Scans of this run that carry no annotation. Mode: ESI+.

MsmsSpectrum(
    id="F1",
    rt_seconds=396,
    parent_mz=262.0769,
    ions={177.9423: 100, 202.0804: 4, 203.2144: 3, 204.0562: 2, 243.2417: 7, 244.1246: 12, 245.1703: 13}
)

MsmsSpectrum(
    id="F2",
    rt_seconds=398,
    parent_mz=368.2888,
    ions={94.0581: 17, 101.0587: 14, 128.9536: 45, 194.1143: 21, 197.2110: 16, 251.8008: 17, 316.2339: 30, 327.0767: 100, 350.2297: 16, 350.8626: 16}
)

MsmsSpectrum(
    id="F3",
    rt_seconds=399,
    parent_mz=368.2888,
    ions={211.1338: 10, 240.0760: 17, 310.1803: 32, 323.1409: 12, 324.1023: 16, 332.3684: 19, 333.2630: 21, 336.2097: 16, 350.1521: 100, 351.2535: 58}
)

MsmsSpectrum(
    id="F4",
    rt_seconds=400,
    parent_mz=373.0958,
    ions={164.0698: 8, 187.0956: 7, 268.9958: 7, 285.0082: 26, 286.0088: 16, 287.0058: 100, 290.0743: 7, 356.1203: 13, 356.1758: 5, 357.0663: 79}
)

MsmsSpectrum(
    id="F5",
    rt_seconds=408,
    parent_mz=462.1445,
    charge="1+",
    ions={399.3351: 3, 417.1563: 6, 429.1494: 2, 443.4925: 4, 444.4000: 13, 445.1335: 100, 446.0719: 2}
)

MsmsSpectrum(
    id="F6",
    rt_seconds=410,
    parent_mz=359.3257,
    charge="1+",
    ions={185.0943: 100, 210.0782: 69, 211.0734: 22, 278.2107: 25, 294.2548: 49, 296.3224: 81, 312.2891: 17, 324.2419: 13, 341.1902: 69, 342.1951: 97}
)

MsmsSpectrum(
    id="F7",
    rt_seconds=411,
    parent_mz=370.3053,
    ions={294.2979: 10, 307.1147: 9, 312.1054: 10, 325.2198: 33, 328.1633: 18, 334.1557: 100, 352.2818: 24, 353.2718: 11, 354.1595: 22, 355.0894: 25}
)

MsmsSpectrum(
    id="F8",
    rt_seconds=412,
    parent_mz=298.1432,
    ions={136.1212: 3, 171.1073: 4, 198.0414: 3, 239.2681: 4, 245.2119: 3, 253.0619: 60, 262.1835: 3, 263.2702: 17, 280.1909: 80, 281.1868: 100}
)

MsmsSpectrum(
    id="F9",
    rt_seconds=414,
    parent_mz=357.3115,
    ions={115.0387: 5, 170.1171: 4, 172.1323: 3, 268.9957: 6, 270.9750: 6, 285.0087: 22, 286.0089: 16, 287.0060: 100, 288.0059: 4, 341.0347: 3}
)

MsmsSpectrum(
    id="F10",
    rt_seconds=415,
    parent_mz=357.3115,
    ions={170.9339: 51, 172.0931: 100, 185.1138: 23, 208.0974: 41, 222.1670: 53, 268.3199: 30, 268.9558: 99, 294.2235: 83, 312.2667: 62, 339.1523: 54}
)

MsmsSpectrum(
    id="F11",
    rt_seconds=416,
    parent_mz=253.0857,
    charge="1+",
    ions={174.9802: 10, 179.0194: 57, 182.8596: 8, 193.9289: 13, 207.1387: 19, 207.9592: 68, 211.0464: 18, 217.1389: 26, 225.1043: 48, 235.0497: 100}
)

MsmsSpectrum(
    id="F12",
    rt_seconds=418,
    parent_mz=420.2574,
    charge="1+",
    ions={215.0334: 83, 274.9836: 8, 276.1454: 9, 343.1906: 15, 357.2740: 9, 375.2092: 100, 388.4696: 4, 402.2326: 23, 403.3082: 11, 411.7754: 5}
)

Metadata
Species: Mus musculus
Instrument: LTQ Orbitrap Velos
Study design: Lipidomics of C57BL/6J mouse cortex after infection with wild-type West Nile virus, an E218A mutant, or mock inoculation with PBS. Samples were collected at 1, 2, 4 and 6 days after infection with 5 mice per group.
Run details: treatment: mock (PBS); method: LC-MS/MS lipidomics, positive mode, C18 150 mm; strain: C57BL/6J; extract: MPLEx chloroform/methanol, lipid phase; material: brain cortex; time: 2 days
Dataset: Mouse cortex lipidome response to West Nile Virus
